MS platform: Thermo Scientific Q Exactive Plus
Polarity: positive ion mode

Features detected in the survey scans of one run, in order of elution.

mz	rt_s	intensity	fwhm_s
626.1120	690	5.5e5	4
615.1056	690	5.4e5	5
619.3626	690	5.3e5	6
568.3347	690	5.2e5	5
508.1815	691	1.8e6	3
491.1549	691	1.6e6	3
513.1367	691	1.5e6	3
654.1451	691	1.5e6	4
665.1516	691	1.4e6	3
664.9006	691	1.2e6	3
653.8942	691	1.2e6	4
569.5880	691	8.5e5	6
558.5816	691	7.1e5	6
558.3306	691	6.7e5	7
547.5748	691	6.2e5	3
613.3632	691	5.9e5	6
625.8603	691	5.2e5	4
590.5998	691	5.1e5	5
579.3415	691	5.1e5	5
431.3158	691	2.6e6	3
676.1584	691	1.2e6	4
675.9076	691	9.7e5	4
686.9143	691	8.9e5	3
569.3368	691	8.7e5	6
698.1716	691	8.7e5	4
687.1644	691	8.4e5	3
580.5943	691	7.6e5	6
309.1182	691	7.3e5	2
440.3222	691	7.3e5	9
580.3413	691	7.0e5	7
624.6207	691	5.3e5	6
671.9015	691	5.1e5	2
591.6012	692	8.3e5	6
579.9556	692	7.9e5	5
602.6076	692	7.5e5	5
591.3528	692	6.6e5	10
709.1781	692	6.5e5	4
602.3564	692	6.2e5	6
697.9202	692	5.9e5	4
379.2958	692	5.5e5	3
720.1844	692	5.2e5	4
657.6404	692	5.1e5	5
708.9267	692	5.1e5	3
570.7494	692	5.1e5	4
613.6142	693	6.3e5	6
624.3675	693	5.9e5	7
588.7610	693	5.9e5	5
535.7282	693	5.1e5	3
439.3577	694	9.5e5	2
614.9763	694	8.6e5	5
570.9497	694	7.4e5	5
588.5602	694	7.2e5	5
623.7813	694	7.1e5	4
553.3398	694	7.0e5	5
571.1502	694	6.9e5	5
562.1442	694	6.2e5	5
597.5661	694	6.1e5	4
561.9440	694	6.0e5	4
623.9823	694	5.8e5	4
544.5335	694	5.7e5	5
597.1649	694	5.4e5	4
646.6336	694	5.4e5	5
552.2083	695	1.6e6	3
557.1636	695	1.2e6	3
606.1708	695	8.5e5	4
579.7551	695	8.5e5	5
469.3319	695	7.9e5	2
632.5868	695	7.7e5	4
597.3665	695	7.6e5	4
650.1973	695	6.7e5	4
641.3925	695	6.7e5	3
615.1769	695	6.6e5	4
659.0023	695	6.4e5	5
641.5926	695	5.9e5	4
605.9698	695	5.8e5	4
632.7873	695	5.5e5	4
614.7757	695	5.2e5	4
606.3712	695	5.7e5	7
659.2024	695	5.1e5	3
596.2348	698	1.3e6	3
601.1897	698	5.9e5	2
426.3223	699	2.2e6	3
355.2639	699	1.8e6	3
260.2592	699	9.0e5	2
288.1601	699	5.8e5	3
392.2884	699	5.8e5	3
413.3061	701	2.0e6	3
640.2615	701	1.3e6	3
309.1190	701	1.1e6	3
593.3703	701	9.7e5	4
451.2444	701	7.0e5	2
901.4800	702	1.9e6	3
471.2727	702	6.2e5	3
739.4266	702	5.1e5	3
684.2870	703	2.5e6	3
368.1898	703	8.4e5	3
728.3129	704	2.1e6	3
324.6881	704	1.0e6	3
772.3389	705	1.5e6	4
110.0202	706	3.9e6	17
